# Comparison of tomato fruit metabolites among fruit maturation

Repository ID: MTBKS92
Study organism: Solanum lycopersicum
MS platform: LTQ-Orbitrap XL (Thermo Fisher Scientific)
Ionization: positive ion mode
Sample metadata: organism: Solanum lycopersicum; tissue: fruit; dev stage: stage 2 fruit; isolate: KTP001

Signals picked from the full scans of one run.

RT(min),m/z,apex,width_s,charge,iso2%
38.26,578.165,3.9e4,15,-,-
38.29,199.210,5.9e4,10,-,-
38.33,577.782,3.3e4,22,-,-
38.36,577.799,3.6e4,17,-,-
38.36,577.827,3.4e4,13,-,-
38.39,327.072,5.1e4,30,-,-
38.42,254.211,5.4e4,17,-,-
38.45,199.180,7.2e4,657,-,-
38.49,577.933,4.0e4,74,-,-
38.49,577.814,3.4e4,19,-,-
38.49,190.055,3.2e4,34,-,-
38.49,577.942,3.1e4,13,-,-
38.55,578.019,3.4e4,19,-,-
38.61,327.062,4.1e4,15,-,-
38.61,577.765,3.4e4,26,-,-
38.64,577.709,4.3e4,21,-,-
38.77,199.210,4.9e4,12,-,-
38.77,327.058,4.2e4,19,-,-
38.83,578.101,3.2e4,25,-,-
38.86,327.053,6.0e4,17,-,-
38.89,578.136,3.1e4,25,-,-
38.99,252.232,3.5e4,17,-,-
38.99,578.212,3.2e4,33,-,-
39.02,235.175,4.3e4,40,-,-
39.05,235.177,7.9e4,15,-,-
39.05,235.184,6.4e4,8,-,-
39.15,818.412,4.4e4,19,-,-
39.18,199.207,6.6e4,27,-,-
39.18,578.172,3.6e4,8,-,-
39.21,327.076,4.6e4,12,-,-
39.31,199.209,5.7e4,13,-,-
39.31,578.063,3.8e4,21,-,-
39.34,199.204,5.7e4,40,-,-
39.34,327.082,5.0e4,39,-,-
39.41,235.177,5.0e4,14,-,-
39.44,327.071,5.2e4,15,-,-
39.47,235.185,7.4e4,21,-,-
39.50,199.209,4.3e4,10,-,-
39.53,578.037,3.3e4,27,-,-
39.57,227.201,6.0e4,29,-,-
39.66,327.059,3.9e4,13,-,-
39.69,187.126,3.2e4,113,-,-
39.73,199.207,6.5e4,23,-,-
39.73,578.051,3.6e4,46,-,-
39.73,578.089,3.2e4,44,-,-
39.76,327.055,7.0e4,13,-,-
39.76,235.186,5.9e4,23,1,-
39.82,577.964,3.1e4,52,-,-
39.85,577.914,4.4e4,13,-,-
39.85,109.101,4.1e4,119,-,-
39.95,195.088,2.4e5,15,-,-
39.95,213.148,1.2e5,27,1,-
39.95,268.227,3.7e4,17,-,-
39.98,110.060,3.7e4,12,-,-
39.98,327.066,3.3e4,12,-,-
40.01,181.122,8.5e4,34,-,-
40.05,327.061,4.3e4,14,-,-
40.11,199.208,5.8e4,17,-,-
40.14,578.009,3.6e4,14,-,-
40.18,195.088,2.3e5,19,-,-
40.24,327.056,5.8e4,21,-,-
40.30,190.049,3.2e4,38,-,-
40.33,199.211,5.6e4,16,-,-
40.33,577.932,3.4e4,7,-,-
40.33,190.059,3.2e4,42,-,-
40.36,432.238,1.6e5,14,1,-
40.36,790.243,4.0e4,10,-,-
40.36,577.854,3.9e4,30,-,-
40.36,190.051,3.1e4,63,-,-
40.36,190.056,3.1e4,40,-,-
40.39,327.061,4.9e4,18,-,-
40.39,792.239,3.3e4,14,-,-
40.39,577.916,3.1e4,23,-,-
40.47,195.088,2.1e5,16,-,-
40.47,578.057,3.6e4,16,-,-
40.62,195.088,2.3e5,9,-,-
40.62,268.227,4.7e4,20,-,-
40.65,327.067,5.6e4,34,-,-
40.65,106.086,3.3e4,24,-,-
40.81,235.184,7.2e4,39,-,-
40.84,578.189,4.0e4,9,-,-
40.87,235.172,3.1e4,30,-,-
40.90,256.227,4.6e4,30,-,-
40.90,577.873,3.8e4,23,-,-
41.00,199.212,6.2e4,42,-,-
41.00,235.176,6.2e4,21,-,-
41.03,235.175,5.0e4,55,-,-
41.06,195.088,2.3e5,21,-,-
41.09,327.052,5.6e4,15,-,-
41.09,578.075,4.9e4,21,-,-
41.09,130.008,3.9e4,124,-,-
41.16,578.055,3.4e4,15,-,-
41.19,199.209,6.9e4,23,-,-
41.22,327.070,3.9e4,21,-,-
41.29,327.076,4.5e4,14,-,-
41.35,327.083,3.8e4,10,-,-
41.42,235.188,3.9e4,25,-,-
41.45,195.088,2.5e5,72,-,-
41.45,577.953,3.5e4,52,3,-
41.48,199.210,5.0e4,14,-,-
41.48,113.060,4.7e4,998,-,-
41.48,327.065,4.6e4,17,-,-
41.51,235.177,7.5e4,12,-,-
41.51,578.119,3.2e4,17,-,-
41.68,199.205,6.2e4,17,-,-
41.68,327.080,3.4e4,11,-,-
41.71,578.213,3.6e4,19,-,-
41.93,199.207,6.3e4,25,-,-
41.93,578.045,3.3e4,46,-,-
41.96,327.071,4.9e4,12,-,-
42.03,327.086,5.1e4,19,-,-
42.06,327.080,4.4e4,14,-,-
42.06,577.983,4.3e4,12,-,-
42.06,577.964,4.1e4,16,-,-
42.09,327.075,4.8e4,15,-,-
42.16,199.209,5.7e4,17,-,-
42.22,199.203,5.9e4,6,-,-
42.25,578.062,4.1e4,29,-,-
42.32,128.071,3.7e4,35,-,-
42.35,132.004,8.0e4,1415,-,-
42.35,235.176,6.9e4,29,-,-
42.35,327.089,6.6e4,8,-,-
42.42,235.175,5.7e4,14,-,-
42.42,327.092,4.5e4,29,-,-
42.58,616.177,1.3e5,37,1,10
42.58,577.891,4.2e4,11,-,-
42.64,223.064,8.8e4,13,-,-
42.64,199.208,5.9e4,33,-,-
42.70,297.082,3.7e4,13,-,-
42.74,235.184,8.4e4,21,-,-
42.74,577.872,3.2e4,23,-,-
42.83,195.088,2.5e5,35,-,-
42.83,278.248,3.2e4,15,-,-
42.93,577.733,3.4e4,19,-,-
42.96,577.861,3.2e4,42,-,-
43.03,577.934,3.9e4,15,-,-
43.09,199.203,3.9e4,10,-,-
43.09,578.005,3.5e4,23,-,-
43.09,577.970,3.3e4,31,-,-
43.12,327.069,4.4e4,19,-,-
43.19,578.066,3.7e4,21,-,-
43.19,577.882,3.7e4,27,-,-
43.22,235.176,7.4e4,48,-,-
43.22,577.992,4.4e4,23,-,-
43.25,302.305,1.6e5,17,1,-
43.25,278.248,3.6e4,15,-,-
43.44,199.210,6.0e4,21,-,-
43.51,235.185,8.1e4,48,-,-
43.67,195.088,2.3e5,43,-,-
43.67,577.637,3.2e4,23,-,-
43.70,199.205,6.5e4,23,-,-
43.73,577.691,3.2e4,12,-,-
43.77,577.565,3.2e4,31,-,-
43.80,327.061,4.9e4,15,-,-
43.83,577.427,5.5e4,8,-,-
43.86,577.417,3.2e4,27,-,-
43.96,577.726,3.2e4,8,-,-
44.06,577.572,3.5e4,12,-,-
44.09,577.369,3.4e4,21,-,-
44.12,195.088,2.2e5,25,-,-
44.15,327.053,4.6e4,19,-,-
44.19,199.211,6.2e4,19,-,-
44.19,577.444,3.5e4,16,-,-
44.22,577.434,4.8e4,10,-,-
44.25,199.209,5.7e4,10,-,-
44.28,195.088,2.5e5,120,-,-
44.28,478.293,7.4e4,14,-,-
44.28,327.063,4.6e4,14,-,-
44.31,235.176,4.7e4,33,-,-
44.31,235.187,4.6e4,12,-,-
44.31,200.201,4.2e4,21,-,-
44.31,577.656,3.2e4,21,-,-
44.38,280.263,9.2e4,17,1,-
44.38,199.215,5.5e4,19,-,-
44.38,577.549,3.4e4,35,-,-
44.44,577.590,4.1e4,13,-,-
44.44,257.138,3.5e4,75,-,-
44.48,327.076,4.3e4,8,-,-
44.51,199.216,5.8e4,13,-,-
44.63,577.757,4.9e4,15,-,-
44.67,327.048,6.7e4,12,-,-
44.67,199.211,6.4e4,21,-,-
44.67,199.209,3.9e4,21,-,-
44.67,577.645,3.6e4,15,-,-
44.70,327.042,4.3e4,17,-,-
44.70,577.674,4.2e4,10,-,-
44.73,125.096,3.3e4,46,-,-
44.80,577.815,3.2e4,31,-,-
44.86,235.175,6.7e4,29,-,-
44.86,235.187,5.4e4,27,-,-
44.86,577.949,3.3e4,27,-,-
44.99,327.052,4.6e4,27,-,-
44.99,577.780,3.4e4,15,-,-
45.05,199.213,6.0e4,33,-,-
45.08,478.293,3.2e4,15,-,-
45.15,540.612,3.5e4,12,-,-
45.21,578.001,3.5e4,12,-,-
45.25,327.044,4.7e4,19,-,-
45.34,194.081,9.5e4,1766,-,-
45.34,577.779,3.2e4,13,-,-
45.34,577.715,3.1e4,13,-,-
45.37,520.340,1.0e5,13,1,-
45.41,199.216,6.4e4,15,-,-
45.41,327.062,6.1e4,15,-,-
45.44,327.056,4.6e4,10,-,-
45.50,818.412,3.4e4,71,-,-
45.63,235.185,8.0e4,17,-,-
45.69,327.076,4.7e4,10,-,-
45.92,235.176,5.1e4,31,-,-
45.95,577.764,4.0e4,8,-,-
45.98,280.263,2.5e5,23,1,-
45.98,130.526,3.7e4,52,-,-
45.98,263.237,3.6e4,21,-,-
45.98,327.055,3.1e4,8,-,-
46.02,577.842,3.1e4,17,-,-
46.05,199.215,4.9e4,19,-,-
46.11,235.175,4.6e4,14,-,-
46.15,327.083,5.4e4,14,-,-
46.15,577.598,3.5e4,14,-,-
46.21,350.305,5.9e4,16,-,-
46.21,235.175,4.3e4,41,-,-
46.21,110.020,4.0e4,10,-,-
46.24,520.340,1.0e5,15,1,-
46.31,199.218,7.6e4,35,-,-
46.31,327.092,5.7e4,17,-,-
46.34,577.810,3.6e4,37,-,-
46.40,433.258,8.1e4,33,1,-
46.40,327.096,4.7e4,41,-,-
46.40,297.242,3.6e4,27,-,-
46.44,195.088,2.1e5,19,-,-
46.44,577.430,3.6e4,12,-,-
46.44,450.285,3.4e4,31,-,-
46.50,577.511,3.3e4,6,-,-
46.56,280.263,4.5e4,19,-,-
46.66,195.088,2.1e5,17,-,-
46.66,327.104,4.0e4,8,-,-
46.66,577.750,3.8e4,41,-,-
46.66,577.771,3.4e4,19,-,-
46.66,577.703,3.2e4,12,-,-
46.69,577.832,3.2e4,15,-,-
46.73,577.935,3.2e4,15,-,-
46.76,199.217,6.5e4,52,-,-
46.82,577.538,3.3e4,12,3,-
46.86,195.088,2.1e5,10,-,-
46.86,577.781,3.6e4,19,-,-
46.95,454.293,3.9e4,15,-,-
46.98,235.186,4.8e4,27,-,-
46.98,327.084,4.3e4,19,-,-
47.02,195.088,2.0e5,48,-,-
47.02,226.217,1.3e5,17,1,-
47.02,235.174,4.4e4,31,-,-
47.11,577.965,4.1e4,17,-,-
47.15,199.213,6.2e4,13,-,-
47.18,327.089,4.1e4,23,-,-
47.18,577.952,3.7e4,17,-,-
47.40,199.210,5.5e4,12,-,-
47.40,327.077,4.9e4,54,-,-
47.43,327.070,4.5e4,10,-,-
47.43,577.669,3.4e4,33,3,-
47.47,235.169,3.5e4,21,-,-
47.47,577.737,3.2e4,18,-,-
47.47,577.562,3.1e4,12,3,-
47.63,327.082,5.0e4,14,-,-
47.69,199.208,5.8e4,10,-,-
47.69,327.089,3.2e4,12,-,-
47.72,577.780,4.4e4,28,-,-
47.72,199.205,3.3e4,9,-,-
47.79,199.210,6.2e4,11,-,-
47.85,577.768,3.5e4,21,-,-
47.88,327.061,5.2e4,50,-,-
47.94,195.088,1.6e5,8,-,-
47.94,235.177,8.1e4,17,-,-
47.94,235.185,7.1e4,59,-,-
47.97,341.316,6.5e4,21,1,-
47.97,540.612,3.4e4,10,-,-
48.00,279.232,3.4e4,25,-,-
48.10,577.860,4.4e4,17,-,-
48.10,577.890,3.3e4,42,-,-
48.10,226.217,3.2e4,17,-,-
48.13,195.088,1.8e5,12,-,-
48.13,199.211,6.0e4,29,-,-
48.13,577.793,4.1e4,10,-,-
48.17,327.056,4.8e4,12,-,-
48.20,327.066,4.8e4,30,-,-
48.20,199.213,3.8e4,17,-,-
48.29,496.340,1.3e5,16,1,-
48.29,269.175,3.3e4,79,-,-
48.33,332.331,5.6e4,16,-,-
48.33,199.206,4.8e4,17,-,-
48.33,126.055,4.8e4,227,-,-
48.33,139.075,4.5e4,179,-,-
48.33,578.096,4.1e4,10,-,-
48.36,327.069,5.4e4,16,-,-
48.49,577.971,3.6e4,19,-,-
48.49,577.990,3.1e4,17,-,-
48.52,577.920,3.8e4,25,-,-
48.52,577.821,3.6e4,14,-,-
48.55,199.210,5.0e4,10,-,-
48.55,577.873,3.5e4,12,-,-
48.55,327.088,3.5e4,25,-,-
48.59,327.081,3.6e4,17,-,-
48.65,296.258,2.1e5,19,1,-
48.68,327.075,4.3e4,21,-,-
48.71,540.612,3.3e4,15,-,-
48.75,327.070,5.9e4,15,-,-
48.78,199.207,5.8e4,15,-,-
48.78,578.013,3.8e4,12,-,-
48.84,195.088,1.9e5,25,-,-
48.84,235.185,6.8e4,21,-,-
48.84,199.204,5.2e4,17,-,-
48.94,235.175,5.2e4,25,-,-
48.97,577.972,3.8e4,10,-,-
49.13,327.075,4.5e4,16,-,-
49.20,327.082,5.4e4,23,-,-
49.23,199.208,6.5e4,31,-,-
49.33,235.187,4.1e4,25,-,-
49.36,195.088,2.0e5,37,-,-
49.36,577.665,3.5e4,10,-,-
49.36,287.149,3.3e4,19,-,-
49.39,332.331,1.1e5,17,1,-
49.39,235.185,9.4e4,8,-,-
49.39,577.767,3.6e4,25,-,-
49.42,577.562,3.7e4,10,-,-
49.46,327.064,4.4e4,14,-,-
49.52,577.639,3.8e4,17,-,-
49.52,577.467,3.8e4,23,-,-
49.52,577.503,3.4e4,8,-,-
49.55,199.209,7.6e4,31,-,-
49.55,577.710,3.2e4,37,-,-
49.59,577.615,3.6e4,35,-,-
49.62,327.075,5.3e4,39,-,-
49.68,577.489,3.4e4,12,-,-
49.75,122.096,1.6e5,1486,-,-
49.75,235.176,7.0e4,35,-,-
49.75,284.018,6.0e4,589,-,-
49.78,327.085,3.4e4,21,-,-
49.91,296.258,4.5e4,23,-,-
49.94,327.070,4.5e4,12,-,-
49.97,269.247,5.6e4,31,-,-
50.01,540.612,3.5e4,19,-,-
50.01,295.227,3.3e4,21,-,-
50.07,577.677,3.4e4,23,-,-
50.10,130.050,2.4e5,41,1,-
50.10,199.202,5.7e4,16,-,-
50.14,327.089,4.7e4,19,-,-
50.14,334.186,3.3e4,23,-,-
50.27,577.750,5.3e4,15,-,-
50.27,577.668,3.5e4,27,-,-
50.30,235.175,5.3e4,42,-,-
50.33,235.184,1.0e5,12,-,-
50.33,577.783,3.3e4,27,-,-
50.49,577.810,3.6e4,15,-,-
50.52,298.274,1.3e5,21,1,-
50.52,199.207,6.7e4,27,-,-
50.52,280.263,5.5e4,21,-,-
50.56,283.154,3.7e4,43,-,-
50.56,577.774,3.1e4,17,-,-
50.59,327.078,4.6e4,15,-,-
50.62,235.170,3.3e4,14,-,-
50.65,195.088,1.9e5,152,-,-
50.65,327.072,4.8e4,15,-,-
50.65,235.192,3.2e4,21,-,-
50.72,327.067,5.0e4,29,-,-
50.72,235.187,4.2e4,48,-,-
50.75,235.176,6.9e4,25,-,-
50.75,199.205,6.5e4,31,-,-
50.88,205.086,5.2e4,27,-,-
50.97,237.187,6.4e4,1895,-,-
51.01,279.159,7.3e4,52,-,-
51.01,149.023,4.7e4,37,-,-
51.01,577.725,3.4e4,12,-,-
51.04,298.274,9.0e4,15,-,-
51.07,280.263,6.3e4,21,-,-
51.07,577.828,3.7e4,12,-,-
51.10,199.207,6.3e4,23,-,-
51.10,327.075,4.6e4,17,-,-
51.10,577.522,3.6e4,23,-,-
51.10,372.347,3.3e4,15,-,-
51.13,577.672,3.7e4,13,3,-
51.13,577.638,3.2e4,12,-,-
51.20,577.982,4.7e4,19,-,-
51.20,577.943,3.3e4,14,-,-
51.23,389.112,1.2e5,19,1,-
51.23,297.082,8.6e4,17,-,-
51.23,327.086,4.2e4,12,-,-
51.23,235.187,3.9e4,23,-,-
51.30,235.176,6.3e4,48,-,-
51.49,577.743,4.2e4,15,-,-
51.59,327.071,5.0e4,17,-,-
51.59,577.512,3.6e4,19,-,-
51.62,327.076,7.4e4,6,-,-
51.62,577.631,4.7e4,25,-,-
51.62,235.188,3.7e4,35,-,-
51.62,577.713,3.2e4,29,-,-
51.75,199.198,3.9e4,8,-,-
51.85,327.066,5.0e4,17,-,-
51.91,235.176,5.6e4,59,-,-
51.97,235.169,3.7e4,55,-,-
52.00,327.076,4.8e4,18,-,-
52.03,111.080,4.4e4,631,-,-
